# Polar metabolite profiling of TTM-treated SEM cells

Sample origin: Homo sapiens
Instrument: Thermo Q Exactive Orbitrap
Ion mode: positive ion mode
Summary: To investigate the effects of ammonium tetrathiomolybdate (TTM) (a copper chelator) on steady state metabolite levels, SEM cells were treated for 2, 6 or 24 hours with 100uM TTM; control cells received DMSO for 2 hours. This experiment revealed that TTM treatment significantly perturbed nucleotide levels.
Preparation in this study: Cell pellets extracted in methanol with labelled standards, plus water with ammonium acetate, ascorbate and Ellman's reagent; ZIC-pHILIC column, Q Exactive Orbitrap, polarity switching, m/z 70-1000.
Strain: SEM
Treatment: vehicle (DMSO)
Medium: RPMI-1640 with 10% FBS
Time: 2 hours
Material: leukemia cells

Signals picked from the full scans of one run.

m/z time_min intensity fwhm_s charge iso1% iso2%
341.098 7.32 4.3e5 23 - - -
237.077 7.32 2.4e5 8 - - -
459.140 7.32 2.3e5 7 - - -
137.071 7.32 1.7e5 15 - - -
265.011 7.32 1.7e5 15 - - -
760.585 7.32 1.6e5 8 - - -
294.055 7.32 1.6e5 43 - - -
310.093 7.32 1.3e5 25 - - -
306.082 7.32 1.3e5 9 - - -
224.056 7.32 1.2e5 9 - - -
191.106 7.34 6.0e5 7 - - -
229.155 7.34 5.0e5 16 - - -
119.049 7.34 4.8e5 16 - - -
276.999 7.34 3.6e5 15 - - -
299.124 7.34 1.5e5 15 - - -
238.073 7.36 6.5e5 15 - - -
147.044 7.36 5.3e5 14 - - -
279.100 7.36 5.0e5 20 - - -
156.075 7.36 5.0e5 12 - - -
243.029 7.36 4.9e5 14 - - -
258.989 7.36 4.2e5 13 - - -
157.134 7.36 3.3e5 137 - - -
462.363 7.36 2.8e5 149 - - -
360.060 7.36 2.2e5 7 - - -
255.017 7.36 2.1e5 8 - - -
96.081 7.36 1.9e5 81 - - -
313.070 7.36 1.9e5 12 - - -
391.012 7.36 1.8e5 10 - - -
354.976 7.36 1.8e5 13 - - -
360.130 7.36 1.7e5 13 - - -
240.051 7.36 1.6e5 31 - - -
144.097 7.36 1.6e5 10 - - -
125.108 7.36 1.5e5 13 - - -
357.130 7.36 1.3e5 10 - - -
123.044 7.38 9.3e5 16 - - -
130.068 7.38 8.3e5 14 - - -
128.071 7.38 6.0e5 15 - - -
127.076 7.38 5.2e5 15 - - -
269.077 7.38 4.1e5 74 - - -
231.081 7.38 3.5e5 24 - - -
